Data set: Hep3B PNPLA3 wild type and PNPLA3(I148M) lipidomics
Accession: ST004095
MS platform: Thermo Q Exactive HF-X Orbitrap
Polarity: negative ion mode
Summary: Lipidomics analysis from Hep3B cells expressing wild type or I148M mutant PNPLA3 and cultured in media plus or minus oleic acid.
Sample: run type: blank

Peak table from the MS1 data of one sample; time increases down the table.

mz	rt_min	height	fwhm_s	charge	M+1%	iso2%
556.8809	17.49	4.4e4	20	-	-	-
336.9417	17.49	2.1e4	14	-	-	-
1440.1920	17.51	6.0e4	21	-	-	-
265.1480	17.51	5.5e4	4	-	-	-
683.6558	17.51	3.1e4	30	-	-	-
738.6626	17.51	3.0e4	4	-	-	-
462.3227	17.51	2.8e4	35	-	-	-
1534.2381	17.51	2.4e4	15	-	-	-
1530.2416	17.52	5.8e4	26	-	-	-
1290.1533	17.52	5.1e4	6	1	88	-
1327.1102	17.52	4.0e4	4	1	91	-
1743.2248	17.52	3.0e4	11	-	-	-
300.9198	17.52	2.9e4	9	-	-	-
1680.2593	17.52	2.7e4	11	-	-	-
497.4847	17.52	2.6e4	7	-	-	-
470.9721	17.52	2.5e4	20	-	-	-
294.9820	17.52	2.2e4	13	-	-	-
691.5549	17.52	2.2e4	8	-	-	-
1502.1563	17.54	5.3e4	55	-	-	-
1300.0921	17.54	5.0e4	4	1	89	68
764.6079	17.54	3.7e4	14	-	-	-
383.3528	17.54	3.2e4	4	-	-	-
1585.2647	17.54	3.1e4	5	1	77	-
1854.2117	17.54	2.5e4	7	1	104	-
227.9667	17.54	2.2e4	10	-	-	-
685.5058	17.55	4.2e4	17	-	-	-
741.5692	17.55	3.4e4	10	-	-	-
553.5008	17.55	3.1e4	38	-	-	-
657.4741	17.55	2.7e4	14	-	-	-
280.8984	17.55	2.6e4	8	-	-	-
619.5663	17.55	2.2e4	13	-	-	-
213.1127	17.55	2.0e4	5	-	-	-
1529.2415	17.58	3.5e4	16	-	-	-
718.5748	17.58	2.5e4	9	-	-	-
401.0828	17.58	2.2e4	17	-	-	-
1643.2332	17.60	2.9e4	18	-	-	-
442.8945	17.60	2.4e4	7	-	-	-
398.3723	17.60	2.1e4	6	-	-	-
625.5781	17.60	2.1e4	8	-	-	-
1441.1907	17.61	4.9e4	20	-	-	-
1018.8403	17.61	2.7e4	6	-	-	-
1444.1891	17.61	2.6e4	13	-	-	-
547.5096	17.61	2.1e4	13	-	-	-
795.6338	17.61	2.1e4	14	-	-	-
396.8909	17.61	2.0e4	9	-	-	-
1439.1900	17.63	5.1e4	14	-	-	-
742.6314	17.63	4.9e4	43	-	-	-
435.8937	17.63	2.5e4	11	-	-	-
379.1562	17.63	2.1e4	7	-	-	-
1742.2213	17.64	3.8e4	29	-	-	-
1796.2477	17.64	3.1e4	11	1	85	-
201.9404	17.64	2.6e4	13	-	-	-
587.4722	17.64	2.4e4	24	-	-	-
637.5031	17.64	2.4e4	10	-	-	-
770.9615	17.64	2.2e4	5	-	-	-
1007.8975	17.66	3.6e4	23	1	69	-
629.4427	17.66	2.8e4	8	-	-	-
297.1621	17.66	2.4e4	9	-	-	-
715.4991	17.66	2.3e4	10	-	-	-
231.9854	17.66	2.2e4	8	-	-	-
484.9289	17.66	2.2e4	9	-	-	-
1472.2725	17.67	3.9e4	22	-	-	-
249.0300	17.67	3.8e4	16	-	-	-
1683.2573	17.67	3.4e4	32	-	-	-
650.8683	17.67	3.3e4	16	-	-	-
651.5191	17.67	3.3e4	49	-	-	-
778.6372	17.67	3.2e4	10	-	-	-
713.5382	17.67	3.2e4	14	-	-	-
1030.8736	17.67	3.1e4	7	-	-	-
691.6971	17.67	2.6e4	7	-	-	-
840.6218	17.67	2.6e4	12	-	-	-
505.4990	17.67	2.3e4	6	-	-	-
595.5930	17.67	2.1e4	8	-	-	-
1044.8569	17.69	3.4e4	14	1	96	-
328.9803	17.69	2.4e4	6	-	-	-
607.5682	17.69	2.3e4	11	-	-	-
229.1081	17.69	2.0e4	7	-	-	-
212.9988	17.70	3.0e4	17	-	-	-
618.8514	17.70	2.2e4	13	-	-	-
550.8651	17.70	2.2e4	7	-	-	-
761.6049	17.72	3.9e4	4	-	-	-
1469.2739	17.72	3.6e4	21	-	-	-
226.9847	17.72	2.5e4	16	-	-	-
240.0589	17.73	6.1e4	4	-	-	-
593.5521	17.73	4.2e4	41	-	-	-
203.7161	17.73	3.5e4	5	-	-	-
230.9860	17.73	3.4e4	59	-	-	-
204.2713	17.73	3.3e4	5	-	-	-
637.6155	17.73	3.1e4	19	-	-	-
472.9167	17.73	2.7e4	16	-	-	-
707.6919	17.73	2.4e4	12	-	-	-
679.5508	17.73	2.4e4	25	-	-	-
497.4578	17.73	2.4e4	8	-	-	-
210.9161	17.73	2.1e4	7	-	-	-
224.0275	17.75	5.7e4	4	-	-	-
204.0490	17.75	5.5e4	5	-	-	-
241.0563	17.75	5.1e4	7	-	-	-
203.8271	17.75	4.8e4	5	-	-	-
204.1602	17.75	4.7e4	5	-	-	-
297.0472	17.75	4.1e4	8	-	-	-
